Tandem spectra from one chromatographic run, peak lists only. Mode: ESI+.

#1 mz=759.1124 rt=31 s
strong (>30%): 121.064 622.028
medium (5-30%): 138.090 623.027
weak (<5%): 122.069 139.094 413.981 457.983 475.994 477.989 540.006 624.035

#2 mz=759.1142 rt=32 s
strong (>30%): 138.091 622.029
medium (5-30%): 121.064 139.093 540.004 623.032
weak (<5%): 122.067 245.935 393.973 475.998 477.991 624.026

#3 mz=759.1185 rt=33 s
strong (>30%): 121.064 138.090 622.028
medium (5-30%): 540.006 623.035
weak (<5%): 139.093 289.944 413.975 475.990 477.989 624.031

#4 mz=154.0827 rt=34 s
strong (>30%): 110.033 136.014 154.083
medium (5-30%): 84.065 110.068 124.952 128.041

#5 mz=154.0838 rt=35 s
strong (>30%): 110.030 136.010 154.084
medium (5-30%): 106.992 112.077 131.976 137.024

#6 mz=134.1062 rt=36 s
strong (>30%): 86.095 87.099
medium (5-30%): 134.106
weak (<5%): 132.099

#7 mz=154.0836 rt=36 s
strong (>30%): 136.011 154.082
medium (5-30%): 110.032 111.027 134.987 135.090 136.033 138.097 148.034

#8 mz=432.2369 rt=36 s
strong (>30%): 132.099 319.154 337.166
medium (5-30%): 142.054 155.073 160.064 170.051 173.079 176.065 178.066 188.058 204.929 212.052 213.049 260.133 277.144 301.143 302.073 302.148 310.140 340.094 370.684

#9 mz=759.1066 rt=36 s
strong (>30%): 121.065 138.091 622.029
medium (5-30%): 139.095 540.007 623.029
weak (<5%): 122.068 331.953 393.970 415.975 455.986 475.995 558.016 624.030

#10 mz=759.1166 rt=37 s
strong (>30%): 138.090 622.028
medium (5-30%): 121.064 540.004 623.033
weak (<5%): 122.069 139.091 393.967 413.973 477.985 558.016 624.032

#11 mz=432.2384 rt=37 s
strong (>30%): 224.080 319.154 337.165
medium (5-30%): 121.064 132.104 142.031 142.054 153.020 164.056 188.022 189.038 206.071 212.067 225.058 232.054 232.102 237.082 240.121 301.149 311.191 342.173 413.100

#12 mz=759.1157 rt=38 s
strong (>30%): 138.090 622.029
medium (5-30%): 121.064 139.093 623.033
weak (<5%): 122.068 539.999 624.031

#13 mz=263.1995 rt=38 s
strong (>30%): 132.101
medium (5-30%): 86.096 133.103
weak (<5%): 87.100

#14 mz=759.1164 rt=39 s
strong (>30%): 138.090 622.029
medium (5-30%): 121.064 540.007 623.033
weak (<5%): 122.068 139.096 558.017 624.038

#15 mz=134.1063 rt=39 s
strong (>30%): 86.095 87.099
weak (<5%): 132.101 134.105

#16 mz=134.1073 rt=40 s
strong (>30%): 87.099
medium (5-30%): 86.095
weak (<5%): 88.104 132.099 134.105

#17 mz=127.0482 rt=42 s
strong (>30%): 84.959 127.049
medium (5-30%): 84.040 85.963 86.092 116.003 120.982
weak (<5%): 103.955

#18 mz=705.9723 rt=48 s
strong (>30%): 602.013 644.011 705.974
medium (5-30%): 86.090 140.069 183.202 237.129 254.928 290.994 365.056 478.932 505.972 512.120 517.987 531.054 553.227 572.787 574.216 644.985 646.035 648.902 657.985

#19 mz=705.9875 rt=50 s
strong (>30%): 644.012 705.985
medium (5-30%): 209.945 243.944 248.983 290.017 355.941 363.923 371.926 395.895 398.970 455.991 456.987 482.913 504.981 519.983 542.017 556.165 559.025 582.023 602.020 645.008

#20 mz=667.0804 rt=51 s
strong (>30%): 622.028
medium (5-30%): 182.969 183.948 205.985 225.934 271.928 273.972 289.945 307.032 352.956 393.965 448.047 477.995 483.414 512.029 524.913 562.797 621.946 623.018 641.007 648.078 649.037

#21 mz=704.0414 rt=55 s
strong (>30%): 644.008
medium (5-30%): 86.097 88.110 125.030 206.968 267.937 309.946 348.760 400.909 410.853 426.029 487.982 494.066 542.011 542.126 569.001 591.825 602.030 603.034 622.044 645.010 673.974

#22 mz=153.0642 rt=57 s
strong (>30%): 153.063
medium (5-30%): 78.996 129.020 135.073

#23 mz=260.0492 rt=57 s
strong (>30%): 126.011
medium (5-30%): 125.003 127.016 128.005 144.021 232.996 243.059
weak (<5%): 97.103 98.999 126.081 134.014 136.950 140.999 145.996 146.021 156.018 157.134 158.098 202.028 205.911 213.039 237.835

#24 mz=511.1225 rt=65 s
strong (>30%): 267.053
medium (5-30%): 111.027 126.011 147.992 169.059 176.067 184.140 248.086 259.048 261.004 268.057 269.045 292.834 328.185 337.996 461.385 467.307 480.108 489.195
weak (<5%): 380.836

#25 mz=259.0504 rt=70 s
strong (>30%): 126.011 259.052
medium (5-30%): 125.002 127.009 144.023
weak (<5%): 98.998 100.937 113.016 128.004 166.084 216.906 219.110 248.991

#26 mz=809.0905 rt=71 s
strong (>30%): 644.010
medium (5-30%): 188.070 228.935 236.124 293.987 302.144 349.737 351.977 354.039 357.404 401.065 424.376 439.060 502.851 529.807 531.701 539.456 602.031 621.838 622.029 643.926 645.012

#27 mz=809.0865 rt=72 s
strong (>30%): 188.065 644.009
medium (5-30%): 273.995 391.086 457.949 565.649 578.040 587.456 606.054 606.154 636.004 644.385 649.864 746.166 765.208 775.190
weak (<5%): 306.888 474.772 645.018 705.979 767.211

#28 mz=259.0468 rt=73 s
strong (>30%): 126.012 259.050
medium (5-30%): 125.005 127.011 144.022 156.021
weak (<5%): 98.997 127.045 128.004 145.026 146.103 158.007 241.050 241.226

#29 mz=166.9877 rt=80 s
strong (>30%): 120.080
medium (5-30%): 121.083
weak (<5%): 103.053 131.049 149.058

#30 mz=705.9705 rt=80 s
strong (>30%): 644.008
medium (5-30%): 84.959 211.057 241.943 270.004 307.907 339.214 352.934 423.935 453.027 493.155 517.939 522.019 529.653 539.179 539.479 602.022 604.102 622.217 681.005 685.968 686.983

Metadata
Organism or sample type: Homo sapiens
Acquired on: maXis
Preparation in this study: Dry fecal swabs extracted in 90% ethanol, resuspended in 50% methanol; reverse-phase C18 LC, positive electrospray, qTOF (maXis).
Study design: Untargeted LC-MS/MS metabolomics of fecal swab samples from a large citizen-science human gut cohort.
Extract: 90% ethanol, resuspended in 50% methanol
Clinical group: unhealthy (not otherwise specified)
Material: feces
Study: AmericanGut3K dataset
